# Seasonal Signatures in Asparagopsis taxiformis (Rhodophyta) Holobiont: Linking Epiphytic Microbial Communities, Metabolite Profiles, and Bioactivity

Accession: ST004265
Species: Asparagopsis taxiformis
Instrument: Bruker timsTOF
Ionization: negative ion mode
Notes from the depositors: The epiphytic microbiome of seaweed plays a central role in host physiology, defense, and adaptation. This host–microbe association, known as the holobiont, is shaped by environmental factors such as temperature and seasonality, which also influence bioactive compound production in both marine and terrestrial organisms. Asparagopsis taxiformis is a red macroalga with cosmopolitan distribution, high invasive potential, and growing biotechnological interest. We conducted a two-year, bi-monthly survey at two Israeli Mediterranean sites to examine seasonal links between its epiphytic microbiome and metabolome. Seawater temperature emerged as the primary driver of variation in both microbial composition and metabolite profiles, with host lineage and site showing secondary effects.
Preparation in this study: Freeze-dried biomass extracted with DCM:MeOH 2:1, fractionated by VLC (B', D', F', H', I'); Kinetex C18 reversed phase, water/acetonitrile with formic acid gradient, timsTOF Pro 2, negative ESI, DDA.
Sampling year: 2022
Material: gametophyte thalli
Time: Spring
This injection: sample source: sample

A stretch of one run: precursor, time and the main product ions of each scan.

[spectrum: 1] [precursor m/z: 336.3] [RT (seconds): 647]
m/z	abundance
336.3	100
$$$$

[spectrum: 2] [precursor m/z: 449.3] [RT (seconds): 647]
m/z	abundance
363.2	100
364.2	23
365.2	7
413.8	3
433.3	47
434.3	21
434.3	4
435.3	4
$$$$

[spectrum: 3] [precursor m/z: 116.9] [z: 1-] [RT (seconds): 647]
m/z	abundance
100.9	29
116.9	100
$$$$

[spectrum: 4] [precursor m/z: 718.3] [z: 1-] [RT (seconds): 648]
m/z	abundance
283.0	2
312.3	100
313.3	19
314.3	3
578.3	2
598.3	2
$$$$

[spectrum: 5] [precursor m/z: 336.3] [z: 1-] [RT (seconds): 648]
m/z	abundance
113.0	5
336.3	100
$$$$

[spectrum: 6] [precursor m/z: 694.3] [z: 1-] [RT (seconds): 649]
m/z	abundance
100.9	97
533.3	100
$$$$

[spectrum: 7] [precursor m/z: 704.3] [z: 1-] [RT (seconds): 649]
m/z	abundance
126.9	1
312.3	6
313.3	2
329.3	2
387.3	1
434.4	2
641.6	19
642.6	100
642.6	2
643.6	39
644.6	10
645.6	3
646.0	1
672.3	1
702.5	4
$$$$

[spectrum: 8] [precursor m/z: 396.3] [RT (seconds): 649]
m/z	abundance
336.3	100
$$$$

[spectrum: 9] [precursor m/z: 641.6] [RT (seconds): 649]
m/z	abundance
116.9	5
126.9	6
255.2	4
312.3	4
387.3	5
562.4	5
641.6	100
$$$$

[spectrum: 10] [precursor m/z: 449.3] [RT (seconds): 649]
m/z	abundance
163.1	5
363.2	100
364.2	37
365.2	7
365.2	9
433.3	79
434.3	24
435.3	7
$$$$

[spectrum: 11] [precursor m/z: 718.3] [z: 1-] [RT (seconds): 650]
m/z	abundance
312.3	2
312.3	100
313.3	24
314.3	2
323.0	1
514.3	1
578.3	1
598.3	2
$$$$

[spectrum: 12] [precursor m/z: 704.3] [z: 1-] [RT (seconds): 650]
m/z	abundance
126.9	3
173.0	1
312.3	8
313.3	2
314.3	1
415.6	1
458.2	1
641.6	15
642.6	100
643.6	47
644.0	2
644.0	1
644.1	1
644.6	12
645.6	3
702.5	1
702.5	1
$$$$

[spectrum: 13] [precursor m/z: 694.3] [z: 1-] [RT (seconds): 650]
m/z	abundance
126.9	100
$$$$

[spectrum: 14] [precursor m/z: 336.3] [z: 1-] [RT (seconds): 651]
m/z	abundance
236.9	9
336.3	100
$$$$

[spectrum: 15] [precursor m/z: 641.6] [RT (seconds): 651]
m/z	abundance
126.9	16
161.1	12
311.3	4
312.3	5
641.6	100
$$$$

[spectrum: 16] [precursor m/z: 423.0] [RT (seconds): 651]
m/z	abundance
365.2	100
$$$$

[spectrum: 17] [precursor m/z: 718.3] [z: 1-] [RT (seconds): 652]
m/z	abundance
283.0	1
312.3	100
313.3	24
314.3	2
578.3	2
579.3	1
598.3	2
$$$$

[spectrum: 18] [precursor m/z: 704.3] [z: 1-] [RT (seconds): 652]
m/z	abundance
116.9	2
126.9	2
298.3	1
312.3	7
314.3	1
641.6	20
642.6	100
643.2	1
643.5	1
643.6	42
643.7	1
644.1	1
644.5	1
644.6	12
645.6	2
702.5	1
$$$$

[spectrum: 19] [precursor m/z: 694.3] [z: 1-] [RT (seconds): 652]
m/z	abundance
281.2	85
300.2	100
$$$$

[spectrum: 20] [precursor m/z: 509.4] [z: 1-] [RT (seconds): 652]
m/z	abundance
363.2	58
364.2	77
433.3	100
434.3	44
$$$$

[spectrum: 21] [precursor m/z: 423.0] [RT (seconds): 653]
m/z	abundance
365.2	100
$$$$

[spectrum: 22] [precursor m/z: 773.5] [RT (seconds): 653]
m/z	abundance
126.9	56
130.9	55
227.2	32
235.1	14
253.2	72
255.2	100
256.2	19
281.2	24
281.3	59
463.3	30
489.3	21
491.3	14
517.3	15
727.5	41
728.5	17
773.5	32
$$$$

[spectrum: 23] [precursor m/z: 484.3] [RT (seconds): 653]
m/z	abundance
198.1	100
$$$$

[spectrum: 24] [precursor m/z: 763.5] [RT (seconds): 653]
m/z	abundance
116.9	100
117.9	29
118.9	26
126.9	17
161.1	44
255.2	17
268.9	21
270.8	25
303.2	13
329.3	18
329.3	18
330.3	20
408.8	11
463.3	11
701.5	29
763.5	35
763.5	19
763.6	13
$$$$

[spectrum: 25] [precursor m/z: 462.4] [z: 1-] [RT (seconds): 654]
m/z	abundance
112.0	8
112.0	100
116.9	6
124.0	8
166.1	67
167.1	6
184.1	67
297.2	6
462.4	74
$$$$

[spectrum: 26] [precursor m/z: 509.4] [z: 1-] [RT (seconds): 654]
m/z	abundance
363.2	95
364.2	100
433.3	74
509.3	65
$$$$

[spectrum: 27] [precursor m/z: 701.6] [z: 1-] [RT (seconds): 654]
m/z	abundance
312.3	2
313.3	1
641.6	100
642.6	52
643.6	12
$$$$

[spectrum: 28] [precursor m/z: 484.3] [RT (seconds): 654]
m/z	abundance
312.3	72
422.3	100
$$$$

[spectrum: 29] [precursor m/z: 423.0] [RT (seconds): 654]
m/z	abundance
365.2	100
$$$$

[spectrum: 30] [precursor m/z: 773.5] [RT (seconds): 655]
m/z	abundance
116.9	16
126.9	74
130.1	12
130.9	47
131.9	16
227.2	44
253.2	14
253.2	96
255.2	100
281.2	24
297.3	13
491.3	20
727.5	28
728.5	16
773.5	27
$$$$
